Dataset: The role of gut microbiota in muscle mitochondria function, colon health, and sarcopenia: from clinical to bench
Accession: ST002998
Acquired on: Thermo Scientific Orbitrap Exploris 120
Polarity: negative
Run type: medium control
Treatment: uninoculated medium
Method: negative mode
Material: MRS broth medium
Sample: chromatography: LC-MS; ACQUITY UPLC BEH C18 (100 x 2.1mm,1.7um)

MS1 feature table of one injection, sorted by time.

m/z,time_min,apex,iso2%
251.1,3.66,3.4e5,-
408.2,3.66,3.3e5,-
590.8,3.66,3.2e5,-
591.3,3.66,2.8e5,-
284.1,3.66,2.6e5,-
289.1,3.66,2.5e5,-
473.2,3.66,2.5e5,-
315.2,3.66,2.3e5,-
233.1,3.66,2.3e5,-
377.2,3.66,2.1e5,-
443.2,3.66,2.1e5,-
647.3,3.66,2.0e5,-
444.2,3.66,1.9e5,-
603.3,3.66,1.9e5,-
525.2,3.66,1.9e5,-
433.2,3.66,1.8e5,-
325.1,3.66,1.7e5,-
762.4,3.66,1.6e5,-
674.3,3.66,1.5e5,-
574.3,3.66,1.5e5,-
594.3,3.66,1.3e5,-
687.3,3.66,1.1e5,-
396.2,3.66,1.0e5,-
349.1,3.66,1.0e5,-
522.2,3.66,8.7e4,-
1046.5,3.66,6.0e4,-
115.0,3.67,1.1e6,-
470.2,3.67,1.1e6,-
218.0,3.67,9.5e5,-
258.1,3.67,9.1e5,-
285.1,3.67,8.8e5,-
201.1,3.67,7.7e5,-
403.2,3.67,7.3e5,-
250.1,3.67,6.4e5,-
186.0,3.67,5.6e5,-
710.3,3.67,4.1e5,-
95.0,3.67,3.3e5,-
227.1,3.67,3.1e5,-
296.1,3.67,3.1e5,-
677.3,3.67,3.0e5,-
247.1,3.67,2.9e5,-
235.0,3.67,2.8e5,-
815.4,3.67,2.7e5,-
261.1,3.67,2.7e5,-
610.2,3.67,2.5e5,-
266.1,3.67,2.4e5,-
265.1,3.67,2.4e5,-
592.3,3.67,2.3e5,-
452.2,3.67,2.2e5,-
504.2,3.67,2.1e5,-
311.0,3.67,2.1e5,-
667.3,3.67,2.1e5,-
545.3,3.67,2.0e5,-
72.0,3.67,1.8e5,-
558.3,3.67,1.8e5,-
276.1,3.67,1.7e5,-
380.1,3.67,1.2e5,-
500.3,3.67,1.1e5,-
439.1,3.67,1.0e5,-
138.0,3.67,1.0e5,-
109.0,3.67,8.7e4,-
667.8,3.67,8.3e4,-
689.3,3.67,5.6e4,-
313.1,3.68,7.9e5,-
640.3,3.68,6.6e5,-
255.2,3.68,6.0e5,-
185.1,3.68,2.7e5,-
614.4,3.68,2.4e5,-
540.2,3.68,2.2e5,-
615.3,3.68,1.7e5,-
995.5,3.68,7.4e4,-
230.1,3.69,6.2e5,-
268.1,3.69,6.0e5,-
387.2,3.69,6.0e5,-
474.2,3.69,5.0e5,-
298.1,3.69,4.3e5,-
208.1,3.69,4.2e5,-
274.1,3.69,3.1e5,-
505.3,3.69,2.0e5,-
543.2,3.69,1.9e5,-
595.3,3.69,1.8e5,-
252.1,3.69,1.5e5,-
737.3,3.69,7.4e4,-
811.4,3.71,6.5e5,-
405.2,3.71,6.2e5,-
483.2,3.71,5.6e5,-
624.3,3.71,5.6e5,-
405.7,3.71,3.3e5,-
355.2,3.71,1.9e5,-
122.1,3.71,1.8e5,-
357.1,3.71,1.7e5,-
651.3,3.71,1.5e5,-
316.5,3.71,1.4e5,-
648.3,3.71,6.6e4,-
137.1,3.72,4.0e5,-
203.0,3.72,3.2e5,-
139.0,3.72,3.0e5,-
659.3,3.72,2.9e5,-
169.0,3.72,1.8e5,-
828.4,3.72,1.3e5,-
